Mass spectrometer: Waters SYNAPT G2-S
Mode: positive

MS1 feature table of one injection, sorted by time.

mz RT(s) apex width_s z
406.769 1084 2.6e2 3 -
262.982 1084 2.3e2 10 -
452.323 1084 3.7e2 3 -
260.165 1084 2.3e2 1 -
355.073 1084 2.3e2 4 -
225.007 1084 2.6e2 2 -
820.149 1084 2.4e2 3 -
451.347 1085 3.2e2 7 -
588.377 1085 2.6e2 2 -
396.269 1085 2.6e2 3 -
388.756 1085 2.4e2 3 -
425.079 1085 4.3e2 4 -
420.972 1086 2.6e2 2 -
303.738 1086 2.9e2 4 -
499.298 1087 2.3e2 5 -
268.301 1087 4.5e2 13 -
451.323 1087 2.3e2 5 -
294.219 1087 3.9e2 1 -
433.257 1087 3.4e2 6 -
456.946 1087 3.3e2 2 -
452.318 1087 3.2e2 2 -
633.386 1088 2.5e2 4 -
279.094 1088 4.1e2 3 -
161.060 1088 4.4e2 5 -
551.391 1088 2.5e2 4 -
382.297 1088 2.3e2 1 -
414.959 1088 3.8e2 2 -
371.102 1088 3.1e2 2 1
475.247 1088 2.9e2 1 -
353.355 1088 2.5e2 4 -
410.292 1089 4.3e2 1 -
407.222 1089 3.4e2 4 -
327.080 1089 2.6e2 5 -
564.335 1089 2.4e2 4 -
550.336 1089 4.3e2 1 -
435.254 1089 3.0e2 1 -
425.076 1089 4.0e2 7 -
388.251 1089 2.7e2 2 -
466.783 1089 2.4e2 3 -
374.941 1090 4.2e2 1 -
99.980 1090 2.8e2 1 -
382.284 1090 2.3e2 2 -
467.124 1090 3.7e2 1 -
161.061 1090 3.9e2 2 -
564.345 1091 2.5e2 4 -
466.821 1093 2.3e2 6 -
645.535 1093 2.5e2 5 -
374.762 1093 2.9e2 4 -
451.321 1093 2.7e2 4 -
410.791 1093 2.4e2 3 -
396.264 1094 3.8e2 3 -
371.105 1094 2.6e2 4 -
258.280 1094 3.5e2 1 -
355.070 1094 2.8e2 1 -
454.441 1094 2.5e2 4 -
406.769 1094 2.5e2 1 -
388.255 1094 4.1e2 11 -
410.291 1095 4.3e2 2 -
407.225 1095 2.5e2 3 -
588.384 1097 2.3e2 2 -
433.255 1097 3.6e2 4 -
257.968 1097 3.9e2 1 -
454.435 1097 3.2e2 8 -
491.328 1098 2.3e2 3 -
452.316 1098 4.6e2 2 -
410.292 1098 4.5e2 4 -
262.983 1098 2.7e2 12 -
466.819 1098 2.7e2 5 -
532.928 1098 2.4e2 9 -
382.305 1098 2.8e2 1 -
466.782 1099 2.8e2 2 -
344.296 1099 3.5e2 3 -
564.349 1099 3.9e2 2 -
223.065 1099 2.7e2 19 -
333.340 1099 2.4e2 2 -
550.333 1100 4.3e2 5 -
474.330 1100 3.2e2 4 -
633.392 1100 3.0e2 3 -
336.346 1100 2.9e2 7 -
332.225 1100 4.2e2 3 -
451.822 1100 2.8e2 3 -
374.761 1101 4.4e2 3 -
441.264 1101 3.2e2 3 -
157.976 1101 2.8e2 2 -
410.793 1101 3.0e2 1 -
147.012 1101 2.3e2 7 -
396.263 1101 2.3e2 2 -
332.730 1101 2.9e2 2 -
303.738 1101 2.6e2 4 -
544.382 1101 2.3e2 3 -
490.416 1101 4.7e2 1 -
466.317 1101 4.1e2 3 -
420.972 1101 2.9e2 4 -
451.319 1102 3.6e2 1 -
257.967 1102 2.4e2 4 -
161.061 1102 3.1e2 10 -
368.261 1102 2.9e2 2 -
329.251 1102 2.6e2 3 -
550.319 1102 4.4e2 2 1
279.093 1102 3.9e2 10 -
